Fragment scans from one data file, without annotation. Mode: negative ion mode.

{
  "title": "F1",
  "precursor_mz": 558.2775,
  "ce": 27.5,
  "MZ": [69.4087, 61.9884],
  "int": [10, 1000]
}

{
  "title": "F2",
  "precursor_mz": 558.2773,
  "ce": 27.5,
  "MZ": [336.2266, 61.9884],
  "int": [18, 1000]
}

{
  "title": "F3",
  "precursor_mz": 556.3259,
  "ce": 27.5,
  "MZ": [556.3253, 472.3520, 471.3484, 287.2221, 61.9883],
  "int": [709, 14, 104, 29, 1000]
}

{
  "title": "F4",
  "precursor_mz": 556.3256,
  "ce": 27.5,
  "MZ": [556.3255, 474.3597, 472.3494, 471.3479, 61.9883],
  "int": [740, 11, 14, 176, 1000]
}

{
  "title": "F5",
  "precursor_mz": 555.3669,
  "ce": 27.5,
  "MZ": [555.3672, 519.3323, 474.3667, 473.3640, 457.3343, 413.3428, 411.3260, 409.3454, 71.0502, 61.9881, 59.0139],
  "int": [618, 13, 90, 1000, 12, 67, 10, 11, 17, 12, 18]
}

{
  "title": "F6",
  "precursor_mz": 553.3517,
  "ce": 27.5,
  "MZ": [553.3517, 472.3511, 471.3487, 454.3409, 453.3380, 452.3246, 451.3226, 441.3382, 439.3221, 437.3048, 425.3450, 423.2902, 408.3371, 407.3326, 405.3168, 391.3021, 389.2879, 97.0660, 61.9883, 59.0139],
  "int": [1000, 66, 715, 52, 706, 16, 144, 20, 9, 8, 9, 15, 13, 124, 47, 65, 8, 57, 25, 8]
}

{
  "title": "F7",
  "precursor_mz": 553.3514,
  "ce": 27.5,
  "MZ": [553.3517, 472.3488, 471.3487, 454.3411, 453.3377, 452.3259, 451.3222, 441.3392, 439.3213, 437.3069, 423.2873, 408.3323, 407.3326, 405.3160, 391.3004, 389.2849, 355.2668, 97.0659, 78.9590, 61.9883],
  "int": [1000, 33, 443, 76, 803, 16, 165, 40, 22, 11, 16, 11, 139, 65, 75, 18, 10, 57, 9, 18]
}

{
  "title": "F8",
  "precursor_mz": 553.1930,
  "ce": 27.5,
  "MZ": [553.1890, 515.2429, 507.3485, 441.1767, 355.2463, 331.1912, 169.0143, 168.0069, 163.0393, 155.1069, 151.0038, 141.0186, 140.0114, 139.0040, 136.9875, 125.0246, 124.0164, 123.0090, 119.0497, 113.0245, 111.0089, 107.0141, 101.0244, 99.0085, 96.9598, 95.0137, 89.0242, 87.0085, 85.0296, 83.0138, 79.0186, 73.0297, 71.0140, 67.0189, 61.9884, 59.0139],
  "int": [1000, 32, 30, 196, 42, 104, 248, 54, 31, 30, 135, 25, 67, 87, 28, 256, 23, 241, 29, 22, 210, 53, 56, 22, 29, 39, 28, 22, 53, 24, 29, 42, 87, 96, 149, 137]
}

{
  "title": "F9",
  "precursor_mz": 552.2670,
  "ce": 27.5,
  "MZ": [209.0819, 139.0404, 61.9884],
  "int": [11, 12, 1000]
}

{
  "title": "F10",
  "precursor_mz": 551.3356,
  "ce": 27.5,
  "MZ": [551.3359, 470.3356, 469.3323, 405.3142, 96.9597],
  "int": [604, 86, 1000, 14, 17]
}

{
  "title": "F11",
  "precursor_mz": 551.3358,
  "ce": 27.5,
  "MZ": [551.3358, 470.3359, 469.3324, 425.3417, 424.3312, 423.3272, 409.3114, 407.2957, 393.2789, 61.9883],
  "int": [613, 89, 1000, 65, 70, 776, 35, 30, 24, 22]
}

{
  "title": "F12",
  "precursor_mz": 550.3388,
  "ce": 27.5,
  "MZ": [61.9883],
  "int": [1000]
}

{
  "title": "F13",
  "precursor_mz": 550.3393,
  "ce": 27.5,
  "MZ": [61.9884],
  "int": [1000]
}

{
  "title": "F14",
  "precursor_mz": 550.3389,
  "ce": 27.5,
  "MZ": [61.9884, 59.0138],
  "int": [1000, 16]
}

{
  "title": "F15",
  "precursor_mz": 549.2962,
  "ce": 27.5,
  "MZ": [241.0719, 223.0612, 211.0610, 145.0301, 96.9602, 79.9576, 78.9592],
  "int": [14, 11, 16, 10, 1000, 25, 29]
}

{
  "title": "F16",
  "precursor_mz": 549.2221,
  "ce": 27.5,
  "MZ": [549.2235, 96.9697, 96.9602, 79.9574, 78.9591, 59.0139],
  "int": [28, 312, 1000, 25, 185, 29]
}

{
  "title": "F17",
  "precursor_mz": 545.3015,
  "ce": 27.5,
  "MZ": [545.2996, 487.3423, 485.3286, 484.7352, 470.3340, 469.3322, 439.2769, 431.3070, 423.3271, 421.3094, 406.2870, 405.3153, 389.2847, 299.3296, 134.0356, 96.9602, 61.9883, 59.0138],
  "int": [1000, 121, 48, 8, 34, 413, 10, 7, 66, 23, 34, 12, 22, 8, 7, 90, 13, 191]
}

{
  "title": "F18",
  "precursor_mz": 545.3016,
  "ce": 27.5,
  "MZ": [545.3018, 488.3466, 487.3434, 485.3272, 421.3101, 409.3109, 96.9604, 61.9883, 59.0139],
  "int": [1000, 43, 588, 13, 7, 15, 35, 6, 121]
}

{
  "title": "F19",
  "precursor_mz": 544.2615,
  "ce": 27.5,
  "MZ": [61.9884],
  "int": [1000]
}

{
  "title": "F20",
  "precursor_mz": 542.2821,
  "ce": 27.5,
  "MZ": [61.9883],
  "int": [1000]
}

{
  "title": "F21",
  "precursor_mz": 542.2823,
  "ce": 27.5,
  "MZ": [483.3117, 61.9884, 59.0139],
  "int": [33, 1000, 30]
}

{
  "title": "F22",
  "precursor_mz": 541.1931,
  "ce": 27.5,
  "MZ": [541.1900, 523.1820, 481.1724, 452.0854, 390.1824, 389.1822, 379.2303, 313.0559, 271.0466, 211.0237, 169.0145, 168.0052, 163.0397, 161.0446, 151.0039, 141.0185, 140.0108, 139.0039, 138.0201, 125.0247, 123.0091, 119.0345, 113.0245, 111.0085, 107.0140, 101.0246, 96.9602, 95.0139, 89.0246, 88.9878, 87.0085, 85.0296, 83.0138, 73.0296, 71.0139, 59.0139],
  "int": [1000, 40, 88, 45, 24, 508, 17, 31, 13, 13, 184, 19, 12, 19, 52, 13, 18, 37, 28, 173, 96, 23, 50, 21, 38, 104, 51, 28, 47, 20, 13, 54, 21, 30, 115, 527]
}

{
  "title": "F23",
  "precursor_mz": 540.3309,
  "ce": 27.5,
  "MZ": [540.3306, 455.3521, 61.9884],
  "int": [571, 72, 1000]
}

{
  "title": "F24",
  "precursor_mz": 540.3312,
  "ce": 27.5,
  "MZ": [540.3311, 458.3667, 456.3571, 455.3536, 61.9884],
  "int": [778, 11, 29, 223, 1000]
}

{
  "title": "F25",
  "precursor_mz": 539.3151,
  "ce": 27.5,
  "MZ": [539.3146, 438.9413, 87.2260, 79.6011, 69.2628, 69.2586, 61.9883],
  "int": [1000, 90, 71, 93, 146, 606, 240]
}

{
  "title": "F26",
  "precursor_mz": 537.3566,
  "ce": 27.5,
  "MZ": [537.3571, 456.3575, 455.3535],
  "int": [535, 91, 1000]
}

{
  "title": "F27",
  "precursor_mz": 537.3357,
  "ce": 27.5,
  "MZ": [537.3307, 511.9727, 256.0772, 255.9918, 92.9869, 61.9883],
  "int": [569, 642, 617, 581, 491, 1000]
}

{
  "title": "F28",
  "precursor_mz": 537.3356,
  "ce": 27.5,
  "MZ": [147.4129, 101.9090, 91.1898, 89.3572, 73.2848, 71.0459],
  "int": [381, 444, 423, 409, 398, 1000]
}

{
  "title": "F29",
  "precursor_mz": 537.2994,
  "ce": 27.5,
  "MZ": [537.2988, 477.2701, 451.3284, 345.2267, 209.1185, 183.2363, 125.9043, 121.8870, 59.0138],
  "int": [1000, 268, 102, 96, 78, 91, 90, 82, 261]
}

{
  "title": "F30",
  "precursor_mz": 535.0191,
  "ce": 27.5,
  "MZ": [285.0410, 169.0145, 163.0408, 145.0298, 125.0247, 117.9289, 116.9288, 99.9260, 71.0139, 59.0139],
  "int": [21, 58, 13, 26, 44, 27, 1000, 90, 10, 26]
}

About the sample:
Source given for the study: Punica granatum
Acquired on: Q Exactive
Study: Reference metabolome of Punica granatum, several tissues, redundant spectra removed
